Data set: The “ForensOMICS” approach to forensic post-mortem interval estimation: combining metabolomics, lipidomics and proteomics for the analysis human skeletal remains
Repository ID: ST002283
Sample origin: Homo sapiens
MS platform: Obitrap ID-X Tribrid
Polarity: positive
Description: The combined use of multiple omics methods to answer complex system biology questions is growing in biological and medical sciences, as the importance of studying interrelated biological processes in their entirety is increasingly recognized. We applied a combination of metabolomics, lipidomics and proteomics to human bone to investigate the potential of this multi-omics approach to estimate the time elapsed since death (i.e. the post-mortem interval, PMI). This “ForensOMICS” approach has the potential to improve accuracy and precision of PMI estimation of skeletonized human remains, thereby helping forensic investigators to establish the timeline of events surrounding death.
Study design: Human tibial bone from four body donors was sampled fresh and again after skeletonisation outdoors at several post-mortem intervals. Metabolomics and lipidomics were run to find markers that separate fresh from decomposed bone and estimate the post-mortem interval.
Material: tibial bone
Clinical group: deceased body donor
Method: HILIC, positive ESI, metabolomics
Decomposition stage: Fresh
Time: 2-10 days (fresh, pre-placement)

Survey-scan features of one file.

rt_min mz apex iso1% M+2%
3.87 651.1194 7.2e4 - -
3.87 506.2598 6.5e4 - -
3.87 637.1129 6.5e4 - -
3.87 534.3863 5.8e4 - -
3.87 666.1295 5.5e4 - -
3.87 866.0959 5.5e4 - -
3.87 110.0596 5.4e4 - -
3.87 757.0336 5.4e4 - -
3.87 123.0913 5.3e4 - -
3.87 161.1280 5.1e4 - -
3.87 492.3763 4.6e4 - -
3.87 511.8278 4.6e4 - -
3.87 625.7272 4.4e4 - -
3.87 888.1088 4.2e4 - -
3.87 385.3787 4.2e4 - -
3.87 274.2734 4.0e4 - -
3.87 837.0880 3.9e4 - -
3.87 509.4593 3.7e4 - -
3.87 779.0475 3.5e4 - -
3.87 527.4341 3.4e4 - -
3.87 373.1714 3.3e4 - -
3.88 519.0417 4.1e4 - -
3.89 142.0970 1.4e5 - -
3.89 539.7167 6.1e4 - -
3.89 201.1228 4.8e4 - -
3.89 130.1618 3.9e4 - -
3.89 296.1213 3.9e4 - -
3.89 936.5656 3.8e4 - -
3.89 319.2834 3.1e4 - -
3.89 144.1015 3.1e4 - -
3.90 244.1285 4.2e4 - -
3.90 227.1749 3.3e4 - -
3.90 182.0806 3.1e4 - -
3.92 309.1526 3.9e4 - -
3.93 183.0759 6.2e4 - -
3.93 284.1232 3.4e4 - -
3.94 200.1025 6.1e4 - -
3.94 155.0811 4.6e4 - -
3.94 209.0915 4.3e4 - -
3.94 182.0919 3.3e4 - -
3.95 421.1691 2.9e5 21 -
3.95 139.0498 1.8e5 - -
3.95 172.1076 1.1e5 - -
3.95 140.0338 9.2e4 - -
3.96 399.1871 2.1e5 23 -
3.96 146.1171 1.4e5 - -
3.96 392.1904 1.2e5 15 -
3.96 251.0997 8.7e4 - -
3.96 125.1070 6.6e4 - -
3.96 261.1302 6.0e4 - -
3.96 457.2401 5.0e4 - -
3.96 453.2096 4.0e4 - -
3.96 409.1833 3.8e4 - -
3.96 497.2354 3.8e4 - -
3.96 298.1390 3.7e4 - -
3.96 256.1286 3.7e4 - -
3.96 284.2062 3.5e4 - -
3.97 174.0869 1.3e5 - -
3.97 378.1765 5.6e4 - -
3.97 353.1814 3.7e4 - -
3.97 229.1177 3.5e4 - -
3.98 327.1656 1.8e5 18 -
3.98 366.1748 1.6e5 - -
3.98 173.4593 1.5e5 - -
3.98 496.3393 1.4e5 35 -
3.98 305.1564 1.2e5 - -
3.98 309.1050 1.2e5 - -
3.98 191.9711 1.2e5 - -
3.98 349.1830 1.2e5 - -
3.98 185.1392 1.1e5 - -
3.98 113.0706 1.0e5 - -
3.98 140.0525 9.5e4 - -
3.98 393.2097 9.3e4 - -
3.98 437.2354 8.8e4 39 -
3.98 396.2238 8.7e4 - -
3.98 144.0804 8.5e4 - -
3.98 228.1337 8.3e4 - -
3.98 481.2614 7.0e4 - -
3.98 344.1924 6.4e4 - -
3.98 436.2163 5.9e4 - -
3.98 167.0787 5.9e4 - -
3.98 525.2871 5.4e4 - -
3.98 181.0579 4.9e4 - -
3.98 569.3136 4.5e4 - -
3.98 555.3129 4.5e4 - -
3.98 141.0655 4.3e4 - -
3.98 113.9633 4.1e4 - -
3.98 203.0398 4.0e4 - -
3.98 418.1694 3.8e4 - -
3.98 158.1536 3.3e4 - -
3.98 341.1813 3.2e4 - -
3.98 186.9921 3.1e4 - -
3.99 287.1231 9.9e4 - -
3.99 217.1046 4.9e4 - -
3.99 250.1157 4.7e4 - -
3.99 121.0393 4.7e4 - -
4.00 198.1232 4.6e4 - -
4.00 300.1914 4.0e4 - -
4.02 266.1105 1.5e5 - -
4.02 173.4613 1.5e5 - -
4.02 226.1180 9.6e4 - -
4.02 226.0680 9.0e4 - -
4.02 546.3515 7.0e4 - -
4.02 626.0620 5.6e4 - -
4.02 863.5356 4.9e4 - -
4.02 543.3388 4.8e4 - -
4.02 255.1809 4.7e4 - -
4.02 519.0415 4.0e4 - -
4.02 708.5101 4.0e4 - -
4.02 910.1227 3.6e4 - -
4.02 365.1433 3.5e4 - -
4.02 277.1901 3.4e4 - -
4.02 798.4998 3.2e4 - -
4.02 227.1021 3.1e4 - -
4.02 131.0811 3.1e4 - -
4.02 382.2084 4.5e4 - -
4.03 102.1049 8.8e4 - -
4.03 238.1908 5.6e4 - -
4.06 103.0993 7.1e4 - -
4.07 764.5476 5.2e4 - -
4.07 379.2486 3.4e4 - -
4.07 584.4721 3.2e4 - -
4.09 158.0244 1.4e5 - -
4.09 249.1227 4.3e4 - -
4.10 555.3131 4.3e4 - -
4.11 153.0631 1.6e5 - -
4.12 203.1385 3.0e5 9 -
4.12 756.0311 2.9e5 - -
4.12 326.3774 2.7e5 - -
4.12 118.0859 2.6e5 - -
4.12 535.9006 2.4e5 - -
4.12 836.0855 2.3e5 60 -
4.12 709.4437 1.8e5 - -
4.12 690.4937 1.7e5 - -
4.12 624.4545 1.7e5 - -
4.12 821.5690 1.7e5 85 -
4.12 508.3247 1.6e5 - -
4.12 114.0546 1.5e5 - -
4.12 607.4281 1.5e5 80 -
4.12 622.1034 1.4e5 - -
4.12 753.9715 1.3e5 49 -
4.12 568.3997 1.3e5 82 -
4.12 523.3344 1.3e5 - -
4.12 843.5814 1.3e5 - -
4.12 731.9592 1.3e5 - -
4.12 819.5086 1.1e5 - -
4.12 596.7114 1.1e5 - -
4.12 616.9588 1.1e5 - -
4.12 596.5083 1.0e5 - -
4.12 797.9978 9.6e4 - -
4.12 161.1142 9.5e4 - -
4.12 141.1131 8.8e4 - -
4.12 651.4546 8.0e4 87 -
4.12 921.6892 8.0e4 - -
4.12 524.7078 7.8e4 - -
4.12 716.4351 7.3e4 - -
4.12 924.6407 7.3e4 - -
4.12 887.6073 7.2e4 - -
4.12 745.5853 6.7e4 - -
4.12 612.7600 6.4e4 - -
4.12 642.1104 6.1e4 - -
4.12 469.8618 5.9e4 - -
4.12 822.5542 5.8e4 58 -
4.12 578.7464 5.7e4 - -
4.12 668.9824 5.4e4 - -
4.12 494.3188 5.4e4 - -
4.12 666.1304 5.2e4 - -
4.12 600.4675 5.0e4 - -
4.12 479.6423 4.5e4 - -
4.12 484.3794 4.4e4 - -
4.12 423.7765 4.3e4 - -
4.12 268.0898 4.1e4 - -
4.12 160.6835 4.0e4 - -
4.12 650.3944 3.8e4 - -
4.12 521.8278 3.7e4 - -
4.12 583.7436 3.6e4 - -
4.12 527.4332 3.3e4 - -
4.12 710.4944 3.3e4 - -
4.13 128.0815 1.7e5 - -
4.13 143.0811 5.0e4 - -
4.13 464.6333 4.3e4 - -
4.14 159.5382 6.4e4 - -
4.15 522.3546 1.5e5 43 -
4.15 160.0839 1.0e5 - -
4.15 160.6802 6.8e4 - -
4.15 160.0958 3.3e4 - -
4.15 859.1009 3.1e4 - -
4.16 625.7272 7.2e4 - -
4.16 597.5118 3.5e4 - -
4.16 323.1094 3.3e4 - -
4.16 701.5587 3.2e4 - -
4.17 226.1182 3.7e4 - -
4.18 270.1442 2.2e5 15 -
4.18 466.3284 2.2e5 22 -
4.18 292.1263 1.3e5 - -
4.18 640.5345 1.1e5 - -
4.18 583.4092 9.2e4 - -
4.18 401.2614 8.4e4 - -
4.18 533.8409 6.5e4 - -
4.18 534.3866 6.1e4 - -
4.18 842.0235 5.5e4 - -
4.18 945.6502 4.6e4 - -
4.18 328.1966 3.9e4 - -
4.18 789.6109 3.9e4 - -
4.18 967.6620 3.9e4 - -
4.18 511.8279 3.7e4 - -
4.18 519.0410 3.7e4 - -
4.18 437.2350 3.6e4 - -
4.18 384.2239 3.5e4 - -
4.18 375.3468 3.3e4 - -
4.18 564.0705 3.3e4 - -
4.18 771.5512 3.1e4 - -
4.19 231.1334 8.6e4 - -
4.19 173.4615 4.9e4 - -
4.19 311.1705 3.7e4 - -
4.19 569.0682 3.3e4 - -
4.21 113.1070 6.7e4 - -
4.21 133.0314 5.7e4 - -
4.21 441.2451 4.9e4 - -
4.21 154.0971 4.2e4 - -
4.21 253.1153 4.0e4 - -
4.21 424.2189 3.3e4 - -
4.21 510.3545 3.1e4 - -
4.21 202.1264 3.1e4 - -
4.24 144.9817 2.9e5 - -
4.24 777.5423 2.5e5 43 -
4.24 578.0773 1.6e5 - -
4.24 160.1327 1.5e5 - -
4.24 920.6854 1.3e5 - -
4.24 477.3091 1.0e5 - -
4.24 139.0474 9.1e4 - -
4.24 771.0494 9.0e4 - -
4.24 469.3601 7.7e4 - -
4.24 510.3908 6.9e4 - -
4.24 524.4511 6.8e4 - -
4.24 553.0195 6.8e4 - -
4.24 496.4201 6.7e4 - -
4.24 300.1546 6.4e4 - -
4.24 722.5082 6.4e4 - -
4.24 627.1002 6.0e4 - -
4.24 602.9430 4.4e4 - -
4.24 936.5652 4.1e4 - -
4.24 757.0337 4.1e4 - -
4.24 866.5975 3.7e4 - -
4.24 622.7720 3.5e4 - -
4.24 439.3819 3.3e4 - -
4.24 130.1626 3.2e4 - -
4.24 123.0549 3.2e4 - -
4.25 513.3860 2.7e5 - -
4.25 537.6751 1.9e5 - -
4.25 643.4045 1.8e5 35 -
4.25 668.4807 1.8e5 - -
4.25 621.3916 1.7e5 59 -
4.25 173.4590 1.6e5 - -
4.25 684.5604 1.4e5 - -
4.25 554.0580 1.2e5 - -
4.25 555.3521 1.1e5 - -
4.25 879.6099 1.1e5 - -
4.25 638.9715 1.1e5 - -
4.25 797.4957 1.1e5 - -
4.25 445.2876 1.1e5 39 -
4.25 563.7362 9.8e4 - -
4.25 533.3394 8.7e4 - -
4.25 775.9847 8.2e4 - -
4.25 744.5816 8.2e4 - -
4.25 700.5555 8.2e4 - -
4.25 583.0741 7.8e4 - -
4.25 688.4336 7.6e4 - -
4.25 598.0842 6.2e4 - -
4.25 568.4766 6.1e4 - -
4.25 651.1197 5.9e4 - -
4.25 902.6268 5.5e4 - -
4.25 597.0452 5.0e4 - -
4.25 710.4942 5.0e4 - -
4.25 844.5835 4.7e4 - -
4.25 628.3823 4.6e4 - -
4.25 156.0763 4.6e4 - -
4.25 543.3388 4.6e4 71 -
4.25 305.3025 4.4e4 - -
4.25 583.7433 4.4e4 - -
4.25 385.3786 4.1e4 - -
4.25 479.6427 3.7e4 - -
4.25 351.1635 3.6e4 - -
4.25 600.3815 3.6e4 - -
4.25 467.2600 3.5e4 - -
4.25 322.1366 3.4e4 - -
4.25 228.1951 3.4e4 - -
4.25 779.0469 3.3e4 - -
4.25 392.3733 3.3e4 - -
4.25 744.4517 3.3e4 - -
4.25 329.1810 3.3e4 - -
4.26 669.3228 6.1e4 - -
4.27 312.1545 4.6e4 - -
4.28 627.4348 3.8e4 - -
4.28 378.1744 3.4e4 - -
4.30 124.0865 2.9e5 - -
4.30 705.0105 9.5e4 - -
4.30 800.5581 8.1e4 - -
4.30 556.4407 6.0e4 - -
4.30 892.5391 5.8e4 - -
4.30 356.1916 3.8e4 - -
4.30 125.1070 3.4e4 - -
4.30 680.8043 3.2e4 - -
4.30 464.3128 8.7e4 25 -
4.34 508.3751 7.6e4 - -
4.34 227.1271 3.3e4 - -
4.35 170.1283 3.4e4 - -
4.37 128.1066 1.2e5 - -
4.40 497.3424 1.8e5 - -
4.40 643.9064 1.3e5 - -
4.40 749.0363 1.0e5 - -
4.40 762.5310 9.7e4 45 -
4.40 636.4449 8.3e4 - -
4.40 863.5360 6.4e4 - -
4.40 377.3260 6.0e4 - -
4.40 760.4612 4.9e4 - -
4.40 804.4875 4.8e4 - -
4.40 100.0866 4.6e4 - -
4.40 518.3194 4.3e4 - -
4.40 285.1550 4.3e4 - -
4.40 132.1015 3.9e4 - -
4.40 697.4387 3.9e4 - -
4.40 252.1084 3.8e4 - -
4.40 528.9060 3.3e4 - -
4.41 523.0461 1.6e5 - -
4.41 525.0433 1.2e5 - -
4.41 279.0691 9.4e4 - -
4.41 343.0312 9.0e4 - -
4.41 371.1923 6.9e4 - -
4.41 278.0614 6.2e4 - -
4.41 885.5480 3.3e4 80 -
4.41 392.7485 3.3e4 - -
4.41 578.7457 3.2e4 - -
4.42 909.6208 4.1e4 - -
4.43 471.0221 5.4e4 - -
4.43 665.7955 4.3e4 97 -
4.43 115.0750 4.1e4 - -
4.43 307.1369 4.1e4 - -
4.43 627.1005 3.9e4 104 -
4.43 300.0368 3.4e4 - -
4.43 422.0522 3.1e4 - -
4.44 405.0630 5.3e4 - -
4.44 345.0292 4.0e4 - -
4.45 237.0349 2.1e5 - -
4.45 482.0199 1.4e5 17 61
4.45 267.0038 1.1e5 - -
4.45 239.0330 8.5e4 - -
4.45 469.0247 6.7e4 - -
4.45 192.1590 4.9e4 - -
4.45 269.0016 4.6e4 - -
4.46 222.0844 2.7e5 - -
4.46 221.0162 6.9e4 - -
4.47 200.1025 6.9e4 - -
4.47 471.7949 2.0e5 - -
4.47 512.8209 7.1e4 - -
4.47 167.1175 3.6e4 - -
4.48 173.4612 1.9e5 - -
4.48 183.0760 6.9e4 - -
4.48 128.0815 5.2e4 - -
4.48 223.0877 4.1e4 - -
4.48 598.4188 3.7e4 - -
4.48 223.1170 3.5e4 - -
4.50 438.2974 1.9e5 20 -
4.50 482.3233 3.2e4 - -
4.50 519.0415 3.1e4 - -
4.51 293.1213 1.4e5 - -
4.51 254.1128 9.9e4 - -
4.51 271.1394 9.0e4 - -
4.51 583.7431 4.1e4 - -
4.51 197.0916 3.7e4 - -
4.51 109.0757 3.3e4 - -
4.54 110.0597 3.2e4 - -
4.55 302.1954 1.4e5 19 -
4.55 203.1385 8.7e4 - -
4.55 182.0895 5.5e4 - -
4.56 289.2366 3.6e4 - -
4.57 143.0811 3.1e4 - -
4.58 181.1442 1.1e5 - -
4.58 329.1812 4.5e4 - -
4.58 945.6490 3.4e4 - -
4.58 639.4729 3.3e4 - -
4.58 114.1022 3.1e4 - -
4.59 482.3599 1.2e5 - -
4.59 255.1808 5.0e4 - -
4.59 967.6640 3.6e4 - -
4.60 792.5610 1.9e5 - -
4.60 552.3507 1.8e5 - -
4.60 522.9999 1.6e5 - -
4.60 513.8877 1.5e5 - -
4.60 528.4051 1.2e5 - -
4.60 438.3783 1.2e5 - -
4.60 478.9741 1.2e5 98 -
4.60 549.0611 1.2e5 - -
4.60 491.8750 1.0e5 43 -
4.60 611.3859 9.6e4 - -
4.60 775.9846 9.3e4 - -
4.60 901.6232 9.1e4 - -
4.60 394.3520 8.4e4 - -
4.60 722.5082 8.3e4 - -
4.60 389.2574 8.2e4 - -
